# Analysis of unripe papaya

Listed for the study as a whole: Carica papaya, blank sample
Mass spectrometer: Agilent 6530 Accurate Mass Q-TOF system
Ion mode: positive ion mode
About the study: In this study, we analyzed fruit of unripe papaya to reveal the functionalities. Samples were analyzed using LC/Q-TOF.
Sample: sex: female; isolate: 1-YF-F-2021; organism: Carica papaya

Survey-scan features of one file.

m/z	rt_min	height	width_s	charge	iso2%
77.501	5.16	1.3e3	5	-	-
121.139	5.17	1.6e3	10	-	-
176.027	5.17	1.8e3	5	-	-
139.969	5.17	1.3e3	2	-	-
98.981	5.18	2.2e3	6	-	-
116.979	5.19	1.7e3	7	-	-
100.938	5.19	1.4e3	2	-	-
176.930	5.20	2.7e3	92	-	-
249.995	5.20	2.5e3	25	-	-
156.970	5.20	1.5e3	30	-	-
186.962	5.21	1.8e3	3	-	-
186.958	5.22	2.3e3	7	-	-
131.932	5.22	1.4e3	4	-	-
71.930	5.22	1.3e3	9	-	-
142.962	5.24	2.3e3	20	-	-
191.954	5.25	1.5e3	8	-	-
112.958	5.26	2.2e3	79	-	-
100.934	5.27	2.0e3	6	-	-
99.967	5.28	1.3e3	14	-	-
131.930	5.28	1.3e3	6	-	-
133.066	5.29	1.3e3	5	-	-
176.027	5.31	1.4e3	4	-	-
100.937	5.32	1.2e3	5	-	-
130.006	5.34	1.3e3	9	-	-
249.994	5.34	1.9e3	2	-	-
139.965	5.35	1.8e3	25	-	-
98.978	5.35	1.6e3	6	-	-
139.969	5.37	1.4e3	2	-	-
98.012	5.37	1.3e3	2	-	-
186.960	5.38	2.0e3	8	-	-
133.068	5.38	1.4e3	4	-	-
249.995	5.39	2.3e3	19	-	-
129.969	5.39	1.5e3	20	-	-
116.053	5.39	1.2e3	5	-	-
149.044	5.40	1.9e3	17	-	-
172.974	5.40	1.7e3	43	-	-
139.967	5.40	1.7e3	2	-	-
100.935	5.40	1.6e3	4	-	-
191.955	5.41	1.4e3	8	-	-
159.969	5.42	1.5e3	23	-	-
176.930	5.43	2.5e3	13	-	-
182.981	5.43	2.7e3	2	-	-
143.959	5.44	1.8e3	34	-	-
109.944	5.44	1.4e3	8	-	-
139.964	5.46	1.7e3	3	-	-
175.017	5.46	1.4e3	7	-	-
126.965	5.48	1.4e3	11	-	-
139.968	5.50	1.6e3	6	-	-
98.976	5.51	1.7e3	5	-	-
114.982	5.52	1.8e3	20	-	-
186.959	5.52	1.9e3	2	-	-
126.966	5.53	1.3e3	5	-	-
175.014	5.53	1.3e3	2	-	-
121.138	5.54	1.7e3	12	-	-
139.964	5.56	1.7e3	3	-	-
99.926	5.56	1.3e3	6	-	-
99.968	5.58	1.3e3	4	-	-
175.017	5.59	1.5e3	8	-	-
139.967	5.60	1.7e3	4	-	-
186.961	5.62	1.8e3	6	-	-
959.964	5.62	1.9e3	21	-	-
142.963	5.63	1.9e3	16	-	-
156.970	5.64	1.4e3	9	-	-
140.955	5.64	2.1e3	2	-	-
98.978	5.65	1.9e3	3	-	-
89.940	5.65	1.2e3	14	-	-
116.979	5.66	1.8e3	4	-	-
176.929	5.66	2.7e3	2	-	-
328.139	5.67	2.1e3	14	-	-
131.930	5.70	1.5e3	5	-	-
176.027	5.70	1.6e3	5	-	-
116.982	5.70	1.3e3	5	-	-
140.958	5.71	2.2e3	3	-	-
176.928	5.71	2.1e3	3	-	-
71.930	5.71	1.2e3	4	-	-
175.019	5.71	1.3e3	3	-	-
100.932	5.72	1.3e3	3	-	-
149.046	5.74	1.5e3	4	-	-
122.053	5.75	2.8e3	22	-	-
142.963	5.78	2.0e3	37	-	-
176.026	5.78	1.8e3	3	-	-
133.067	5.78	1.7e3	10	-	-
156.969	5.78	1.4e3	4	-	-
155.000	5.78	1.2e3	5	-	-
126.966	5.79	1.3e3	12	-	-
204.984	5.79	1.2e3	21	-	-
99.927	5.80	1.3e3	8	-	-
99.968	5.80	1.3e3	8	-	-
122.053	5.80	2.9e3	22	-	-
130.927	5.82	1.4e3	2	-	-
186.961	5.83	2.2e3	5	-	-
959.964	5.83	1.9e3	22	-	-
176.026	5.83	1.5e3	5	-	-
98.978	5.84	1.6e3	1	-	-
156.970	5.85	1.3e3	7	-	-
175.017	5.85	1.3e3	9	-	-
98.982	5.87	1.8e3	4	-	-
172.974	5.88	1.8e3	14	-	-
186.958	5.88	1.7e3	5	-	-
102.013	5.88	1.3e3	25	-	-
